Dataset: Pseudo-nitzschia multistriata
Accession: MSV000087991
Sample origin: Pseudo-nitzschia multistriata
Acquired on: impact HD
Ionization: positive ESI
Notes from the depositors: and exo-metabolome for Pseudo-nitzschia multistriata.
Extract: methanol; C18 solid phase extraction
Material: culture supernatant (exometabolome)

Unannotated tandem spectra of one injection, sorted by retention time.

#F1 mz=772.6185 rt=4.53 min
71.0368 5
85.0561 10
89.0158 49
97.0586 7
117.0521 6
133.0506 100
134.0535 7
141.1297 6
177.0835 53
221.1147 9
269.2288 47
270.2315 11
297.2627 15
341.3288 12
385.3598 6
755.5943 15
756.5988 8
772.6171 36

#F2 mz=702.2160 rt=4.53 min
167.0250 12
223.0403 41
224.0417 9
225.0205 16
284.9923 31
297.0658 9
299.0457 62
300.0465 16
301.0432 9
355.0581 100
356.0590 30
357.0560 19
359.0169 56
360.0167 17
361.0149 10
371.0902 23
372.0904 9
429.0819 21

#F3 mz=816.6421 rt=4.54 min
89.0164 8
133.0505 13
161.0654 6
175.0818 3
177.0838 6
227.1196 4
245.1337 7
269.2294 49
270.2328 12
275.1829 3
289.1628 9
297.2624 100
298.2656 20
377.2224 3
733.5516 3
779.5717 3
780.5723 2
814.6074 11

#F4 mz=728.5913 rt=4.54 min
85.0564 12
89.0157 56
97.0592 6
117.0531 9
133.0502 100
134.0533 9
175.0681 6
177.0832 59
221.1146 13
253.2689 6
269.2275 8
297.2990 5
341.3293 11
385.3580 8
459.2726 8
711.5635 22
712.5678 8
728.5924 28

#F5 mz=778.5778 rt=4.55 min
89.0157 2
117.0527 2
133.0504 3
233.1559 2
239.1433 2
245.1338 2
269.2282 4
270.2365 3
283.2474 2
289.1614 2
309.2640 7
339.2809 2
382.2655 3
745.5242 5
746.5304 3
775.5370 59
776.5405 35
778.5681 100

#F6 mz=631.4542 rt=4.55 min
89.0153 4
107.0454 3
109.0615 4
123.0431 3
133.0501 4
144.0144 7
157.0917 3
177.0840 4
205.0967 4
237.0875 4
271.1672 4
293.1930 6
321.1897 6
375.2045 3
628.4402 7
629.3597 4
629.4566 100
631.4530 67

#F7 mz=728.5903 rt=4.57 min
89.0160 5
133.0499 8
175.0826 3
177.0833 4
219.1147 2
269.2293 100
270.2321 18
297.2621 15
298.2670 4
685.4410 2
701.4983 2

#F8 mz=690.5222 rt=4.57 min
133.0505 3
255.2132 2
269.2298 6
270.2376 2
277.1615 1
325.2585 1
357.1352 10
358.1401 3
575.3759 3
687.4977 12
688.5054 10
690.5227 100

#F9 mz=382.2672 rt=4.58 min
107.0439 6
109.0610 5
119.0492 10
121.0636 8
124.0502 9
126.0007 100
127.0024 11
127.9960 5
131.0548 5
135.0470 5
137.0946 5
151.0816 5
151.1196 5
185.1068 4
193.0591 4
207.1832 4
226.1069 6
382.2676 32

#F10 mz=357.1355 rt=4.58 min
99.0003 5
111.0067 4
135.0464 4
135.0829 5
149.0589 4
153.0586 5
209.0474 5
354.3594 11
355.2189 4
355.2766 11
357.1362 100

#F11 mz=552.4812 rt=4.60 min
71.0379 6
83.0407 6
85.0566 14
89.0158 87
97.0572 7
127.1104 5
133.0508 100
134.0538 7
177.0832 50
195.0974 8
221.1160 6
227.1775 11
239.1307 10
283.1570 28
341.3273 7
535.4512 15
536.4581 6
550.6241 13

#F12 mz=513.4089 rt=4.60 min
511.3932 13
513.4085 100

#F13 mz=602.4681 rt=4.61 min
97.0598 3
111.0423 3
124.0472 4
130.1234 3
133.0487 3
145.0677 3
197.0499 3
283.2455 29
284.2514 3
309.2641 3
311.2802 13
312.2816 3
326.2633 4
357.1339 6
599.4474 36
600.3034 3
600.4533 16
602.4665 100

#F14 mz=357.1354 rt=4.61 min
103.0348 4
105.0273 8
109.0597 4
113.0216 5
133.0638 4
137.0944 4
144.0165 4
163.0777 4
183.0733 5
260.2129 4
284.2764 8
316.9203 4
354.3584 12
355.3593 4
357.1358 100

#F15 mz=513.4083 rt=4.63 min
255.1345 2
511.3932 84
513.4085 100

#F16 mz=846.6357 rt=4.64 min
89.0153 33
111.0772 21
133.0283 23
133.0506 100
161.0652 28
175.0830 44
177.0835 45
221.1154 14
231.1512 31
255.2117 93
256.2149 19
269.2330 33
273.1680 29
275.1835 42
297.2640 23
843.6159 22
844.5872 20
846.6379 46

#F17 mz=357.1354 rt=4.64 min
87.9768 3
95.0457 4
99.0040 4
103.0335 5
109.0242 9
123.0425 3
129.0156 3
165.0596 4
175.0827 4
228.9682 4
284.2773 17
285.2772 6
354.3611 18
355.2083 6
355.2677 5
355.3658 26
357.1355 100

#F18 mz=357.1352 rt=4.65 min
86.9981 5
87.9771 11
95.0414 4
102.0525 5
110.0664 4
119.0502 3
123.0445 5
123.0796 3
149.0620 3
167.0766 4
181.0645 3
205.0625 4
284.2769 9
354.3611 4
355.2075 4
355.2740 4
355.3654 9
357.1351 100

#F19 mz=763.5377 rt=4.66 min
117.0521 2
133.0511 1
175.1061 1
233.1547 1
283.2461 1
325.2574 2
389.2455 1
447.2817 2
459.1548 1
505.3247 1
627.3533 5
628.3594 2
679.4614 1
737.5036 2
760.5585 3
761.3821 1
761.5757 37
763.5369 100

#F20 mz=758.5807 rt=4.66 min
89.0158 47
117.0531 51
133.0503 100
175.0833 63
175.1025 53
177.0838 66
231.1515 57
233.1544 40
255.2096 81
275.1830 83
283.2451 35
447.2819 68
505.3299 58
563.3754 44
621.4169 37
679.4620 38
737.5009 34
756.5701 37

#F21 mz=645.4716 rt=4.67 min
81.0248 3
124.0471 2
137.0948 2
149.0625 3
209.0910 3
239.1435 7
283.2447 6
287.1340 2
311.2792 3
325.2693 3
442.2691 3
473.2901 2
488.3052 4
507.3236 3
642.4724 4
643.3966 4
643.4694 20
645.4717 100

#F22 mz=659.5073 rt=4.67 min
115.0354 1
133.0537 1
179.0782 1
255.2151 1
331.1192 1
339.2829 1
357.1334 1
417.2165 1
439.1960 1
495.2624 5
527.2977 2
551.3225 3
607.3937 1
613.4318 1
656.4707 2
657.3662 1
657.4895 35
659.5073 100

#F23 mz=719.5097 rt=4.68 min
123.0787 1
133.0492 1
175.0820 1
177.0862 1
307.2495 1
325.2540 1
369.2068 1
439.1941 1
491.2906 1
495.2587 3
551.3288 3
552.3315 1
607.3925 5
663.4520 2
716.5328 4
717.5048 7
717.5531 19
719.5095 100

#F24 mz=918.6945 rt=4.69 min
133.0509 2
161.0638 3
175.0823 7
205.0983 2
219.1131 5
283.2455 100
284.2493 18
285.2532 2
327.2766 2
415.3366 2
916.6775 3
918.6926 13

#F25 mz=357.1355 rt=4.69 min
88.0669 5
99.0039 4
103.0352 4
109.0231 3
111.0425 6
125.0583 8
137.0600 5
155.0716 4
163.0810 4
167.0757 4
298.2868 3
355.2356 3
355.2714 4
357.1356 100

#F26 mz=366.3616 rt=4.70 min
88.0315 2
102.0498 2
284.2775 100
285.2808 21
366.3619 21

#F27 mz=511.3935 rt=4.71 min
89.0151 2
111.0416 3
121.0283 2
123.0784 2
144.0171 2
237.0909 2
253.0799 2
253.1537 2
254.1616 2
255.1016 2
266.2614 2
284.2784 2
325.2088 2
508.2959 2
509.2480 4
509.3073 11
509.3782 7
511.3926 100

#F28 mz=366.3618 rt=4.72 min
88.0317 2
102.0504 2
284.2773 100
285.2811 20
366.3618 16

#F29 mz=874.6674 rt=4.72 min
133.0499 3
175.0820 5
219.1147 5
283.2457 100
284.2491 18
311.2792 7
872.6509 3
874.6670 10

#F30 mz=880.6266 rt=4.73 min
117.0527 3
133.0502 5
177.0833 3
217.0787 3
283.2518 6
284.2439 3
295.2488 3
309.2579 4
607.3457 2
805.5562 3
847.5936 3
848.6104 3
877.4996 3
877.6053 100
878.6121 73
880.6249 49

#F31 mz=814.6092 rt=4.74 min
89.0157 4
125.0612 3
133.0299 4
133.0508 9
147.0464 4
175.0825 4
233.1334 6
269.2313 3
273.1664 4
275.1833 5
277.1646 7
283.2459 100
284.2488 22
297.2634 6
309.2589 6
311.2777 3
325.2568 7
814.6110 7

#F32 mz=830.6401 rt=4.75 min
161.0648 4
175.0825 4
219.1141 4
283.2459 100
284.2497 21
311.2797 11
312.2826 2
828.6229 2
830.6407 8

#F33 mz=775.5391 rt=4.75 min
115.0373 1
117.0530 3
133.0506 1
175.1027 3
269.2290 1
283.2453 8
284.2497 8
285.2534 3
331.2001 1
389.2454 1
447.2808 1
505.3338 1
563.3734 1
771.5977 1
772.5495 4
772.5955 4
773.5555 12
775.5371 100

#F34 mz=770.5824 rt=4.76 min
233.1328 3
277.1605 7
283.2458 100
284.2495 21
325.2598 2
770.5797 6

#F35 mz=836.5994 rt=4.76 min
283.2474 4
284.2489 3
309.2641 8
641.3698 6
673.4030 6
687.4153 2
705.4303 5
833.5814 100
834.4542 2
834.5834 62
836.6011 47

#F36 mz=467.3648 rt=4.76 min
109.0611 4
114.9790 4
123.0426 7
124.0496 8
125.0569 4
133.0677 4
137.0591 4
144.0135 4
145.0722 4
147.0831 4
152.0114 4
165.0567 5
175.0796 5
177.0959 3
179.0414 3
295.1356 4
465.2753 13
467.3645 100

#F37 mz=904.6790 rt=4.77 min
89.0152 40
133.0499 89
147.0476 18
175.0805 58
177.0841 29
231.1522 23
241.1928 31
269.2298 100
270.2280 22
277.1944 18
283.2449 29
309.2631 84
310.2647 74
321.1951 25
901.5872 22
901.6730 49
902.6681 42
904.6771 31

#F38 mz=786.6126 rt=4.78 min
117.0531 2
161.0649 2
175.0830 3
219.1146 4
283.2457 100
284.2488 18
285.2526 2
311.2794 12
312.2824 3
447.2847 2
563.3744 2
784.5984 2
786.6116 8

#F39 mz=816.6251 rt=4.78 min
89.0160 26
111.0776 16
133.0299 19
133.0500 66
161.0655 16
175.0825 41
177.0836 34
205.0964 13
219.1119 18
231.1523 47
269.2297 100
270.2315 16
275.1821 63
276.1867 11
309.2638 17
319.2096 10
814.6130 16
816.6224 32

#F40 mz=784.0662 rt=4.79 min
115.0375 4
117.0525 10
157.0729 4
157.0896 4
175.1042 11
186.0978 5
233.1522 6
283.2457 100
284.2491 15
291.1999 4
311.2795 43
312.2824 8
389.2414 6
447.2853 6
505.3293 6
563.3743 5
621.4188 6
679.4647 5

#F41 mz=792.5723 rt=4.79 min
277.1605 2
283.2441 3
309.2637 12
759.5483 2
760.5361 3
789.5527 100
790.5551 68
792.5693 47

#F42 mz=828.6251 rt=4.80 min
89.0139 6
133.0499 7
161.0646 7
166.0662 6
245.1323 8
253.1929 5
275.1796 6
281.2305 5
283.2462 40
284.2491 9
289.1629 8
297.2273 7
311.2784 100
312.2820 23
825.4614 5
825.5537 6
826.6100 5
828.6280 12

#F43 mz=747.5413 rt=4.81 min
283.2462 4
284.2494 4
285.2505 2
550.5151 1
715.5156 1
745.5247 13
747.5414 100

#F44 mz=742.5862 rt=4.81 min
175.0824 4
219.1128 2
283.2458 100
284.2495 19
311.2787 8
742.5837 4

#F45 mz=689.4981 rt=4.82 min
133.0495 1
276.1861 1
357.1356 4
358.1316 1
447.2655 2
686.4374 2
686.5076 3
687.4838 35
689.4971 100

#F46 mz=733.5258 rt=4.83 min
89.0156 1
123.0786 1
133.0489 4
137.0633 1
177.0892 2
209.0527 2
255.1450 2
261.2026 2
281.2263 2
283.2463 2
295.2470 3
309.2656 3
329.1399 2
415.2581 1
695.4971 2
730.5354 12
731.5114 30
733.5247 100

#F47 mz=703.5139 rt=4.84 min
283.2451 2
284.2489 2
285.2520 1
306.2377 1
336.2493 1
349.2566 1
437.3150 1
701.4990 4
703.5139 100

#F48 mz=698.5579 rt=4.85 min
175.0830 3
283.2455 100
284.2491 20
285.2526 2
698.5577 2

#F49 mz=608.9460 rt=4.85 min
101.0545 9
115.0720 22
117.0524 20
173.1234 56
231.1735 20
283.2452 29
284.2486 10
327.1985 17
371.2263 8
383.1299 15
439.1965 100
440.1985 24
495.2604 95
496.2638 23
551.3285 49
552.3306 24
606.4346 15
607.3701 31

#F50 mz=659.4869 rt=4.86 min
108.0402 2
133.0506 2
283.2456 8
284.2465 2
357.1266 2
383.1335 4
393.2896 2
439.1952 5
495.2615 12
551.3203 5
572.4255 2
607.3973 3
656.3821 2
656.4701 2
656.5082 3
657.3690 3
657.4788 26
659.4865 100

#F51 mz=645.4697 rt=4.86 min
99.0372 2
207.0753 1
283.1311 2
295.2105 2
329.1422 2
337.2583 2
375.1990 2
403.2339 6
404.2437 1
587.3626 2
587.4946 2
609.4825 2
611.4893 5
642.3845 2
642.4805 4
643.3726 3
643.4557 43
645.4697 100

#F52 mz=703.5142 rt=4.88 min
142.0291 1
181.0546 1
211.0668 1
237.0914 2
255.0983 1
283.2455 2
284.2493 2
309.2620 2
311.2779 1
357.1378 2
365.2530 1
371.1539 1
391.2086 1
700.4704 1
700.5122 1
701.4094 1
701.5001 31
703.5135 100

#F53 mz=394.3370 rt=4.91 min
69.0197 1
107.0485 1
123.0056 1
123.0789 1
133.0529 1
134.0604 14
135.0660 2
253.1368 2
268.1631 3
269.1657 1
297.2288 1
322.2359 3
323.2451 6
324.2470 2
337.1436 1
355.1367 1
392.2055 1
394.3372 100

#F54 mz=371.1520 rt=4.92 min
109.0603 4
123.0448 7
124.0515 3
127.0385 5
137.0612 3
209.0538 3
218.1438 3
284.9909 9
285.9966 3
303.0089 5
312.3092 3
368.3735 5
368.4154 72
369.2589 3
369.4167 36
371.1519 100

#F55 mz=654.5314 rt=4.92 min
95.0424 5
123.0059 8
137.0256 7
137.0629 7
193.0573 6
219.1102 7
219.1499 5
249.1281 8
283.2466 100
284.2491 32
297.2632 5
371.1484 5
371.2266 8
581.4341 5
651.3894 5
651.4833 11
651.5380 10
652.4868 7

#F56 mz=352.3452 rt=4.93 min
86.0515 7
89.0142 1
103.0344 1
123.0440 2
130.1243 1
135.0784 1
156.1058 2
157.0943 1
186.1570 3
200.2138 2
235.0701 1
242.2301 1
265.1185 1
293.1190 2
294.1284 1
298.2950 1
350.1761 2
352.3457 100

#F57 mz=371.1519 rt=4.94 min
72.9965 3
95.0405 3
109.0614 4
113.0188 3
119.0489 4
120.0402 3
123.0789 3
141.0574 3
185.1010 3
284.9940 11
299.0469 3
324.3021 3
338.1992 3
368.3685 4
368.4144 70
369.2867 4
369.4165 36
371.1509 100

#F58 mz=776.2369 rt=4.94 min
167.0260 11
223.0405 22
225.0203 15
284.9919 24
285.9930 10
299.0446 50
300.0462 18
301.0444 11
303.0014 9
355.0574 100
356.0575 24
357.0558 15
359.0166 38
360.0197 21
371.0906 16
429.0811 17
773.5741 42
774.5784 17

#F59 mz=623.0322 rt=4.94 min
269.9185 4
289.9258 6
297.2631 8
331.9389 8
351.9494 7
393.9604 17
395.9556 4
413.9681 11
415.9644 11
455.9812 13
457.9763 4
475.9869 18
477.9844 33
540.0035 88
541.0057 11
558.0145 28
623.0331 100

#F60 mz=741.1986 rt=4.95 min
149.0141 3
167.0248 11
225.0178 4
239.0739 6
283.2460 100
284.2482 28
284.9903 4
291.1768 4
297.2633 13
299.0453 24
344.9591 4
359.0161 9
360.0163 5
371.1517 5
415.0272 5
739.4659 4
739.5212 4
739.5595 4

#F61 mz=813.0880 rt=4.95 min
99.0389 30
115.0373 34
117.0522 100
157.0902 34
175.1041 94
186.0977 40
233.1525 72
269.2314 27
291.2013 26
309.2638 40
389.2407 58
447.2861 62
505.3292 57
563.3712 43
621.4177 49
679.4641 41
737.5019 25
795.5472 26

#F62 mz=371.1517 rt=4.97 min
60.0309 4
89.0168 3
111.0414 2
133.0655 3
139.0775 3
140.0440 3
151.0418 2
151.0805 2
153.0227 4
163.0768 2
169.0574 2
266.1739 2
368.4133 44
369.3038 2
369.3685 3
369.4178 16
371.1517 100

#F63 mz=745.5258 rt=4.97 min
132.1008 1
133.0524 1
167.0245 1
227.1022 1
271.1318 1
283.2442 4
284.2497 3
285.2525 1
350.2677 1
380.2792 1
399.1714 2
481.3419 1
660.4526 1
692.4521 1
742.5615 1
743.5676 1
745.5262 100

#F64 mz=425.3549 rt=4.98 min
71.0368 11
81.0243 24
85.0568 12
95.0441 3
109.0250 24
109.0607 3
123.0416 3
125.0554 2
127.0381 18
128.0418 4
155.0383 100
156.0423 5
173.0516 5
187.0822 2
195.0745 2
197.0569 3
423.2242 3
423.3347 25

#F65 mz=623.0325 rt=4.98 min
255.2136 6
289.9266 5
290.9097 4
331.9396 6
351.9474 7
393.9603 17
413.9691 10
415.9639 11
455.9812 18
457.9781 4
475.9869 18
477.9841 31
540.0029 84
541.0062 8
558.0142 27
623.0316 100

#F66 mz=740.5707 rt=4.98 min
132.1025 3
205.0983 2
283.2458 100
284.2492 15
291.1772 4
297.2612 3
371.1544 4
499.2292 5
500.2396 2
555.2986 3
556.3093 3
737.5220 2
738.5086 2
740.5760 5

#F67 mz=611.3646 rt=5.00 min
367.1355 3
387.1050 9
388.1070 3
443.1700 37
444.1733 11
499.2350 100
500.2384 34
501.2414 6
555.3001 20
556.3035 9
557.3062 2
611.3632 4

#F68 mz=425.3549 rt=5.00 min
71.0381 7
81.0242 26
85.0557 16
109.0253 30
127.0389 30
128.0456 3
155.0381 100
156.0404 9
173.0495 4
423.3365 3

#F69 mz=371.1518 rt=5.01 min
81.0242 4
111.0431 4
123.0424 5
123.0801 3
133.0632 3
135.0815 3
137.0627 3
143.0716 3
299.0481 3
368.3781 5
368.4128 46
369.3770 2
369.4180 22
371.1530 100

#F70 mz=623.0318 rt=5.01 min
289.9263 6
329.9452 4
331.9420 8
351.9471 7
353.9437 4
393.9622 20
413.9682 12
415.9617 10
455.9818 16
457.9766 6
475.9879 18
477.9842 35
540.0026 97
541.0020 10
558.0157 30
623.0326 100

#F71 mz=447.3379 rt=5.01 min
81.0242 2
99.0009 3
123.0428 5
123.0844 2
124.0499 9
139.0748 2
148.9912 17
149.9952 3
167.0259 5
169.0590 3
178.0929 3
180.0704 2
202.9376 5
220.9494 2
321.1879 3
359.0155 3
445.3124 4
447.3384 100

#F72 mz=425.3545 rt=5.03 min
71.0371 14
81.0244 37
82.0288 3
85.0564 22
109.0251 39
110.0279 2
121.0637 5
123.0440 2
124.0503 2
127.0394 29
127.1103 2
139.0775 10
155.0384 100
156.0412 8
173.0515 5
203.1010 5

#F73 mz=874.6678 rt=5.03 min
89.0155 29
111.0774 13
133.0294 13
133.0504 71
161.0652 14
175.0826 42
177.0835 37
221.1154 12
231.1520 39
257.1701 13
275.1821 57
276.1864 12
283.2458 100
284.2492 16
447.3376 29
448.3429 11
857.6451 12
874.6671 41

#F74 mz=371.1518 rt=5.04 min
89.0183 5
91.0097 3
99.0031 5
109.0605 5
121.0641 9
123.0426 4
125.0564 4
130.0383 5
135.0781 3
137.0618 5
163.0801 4
193.0566 3
233.0969 3
314.1620 3
368.4136 49
369.1498 4
369.4181 22
371.1518 100
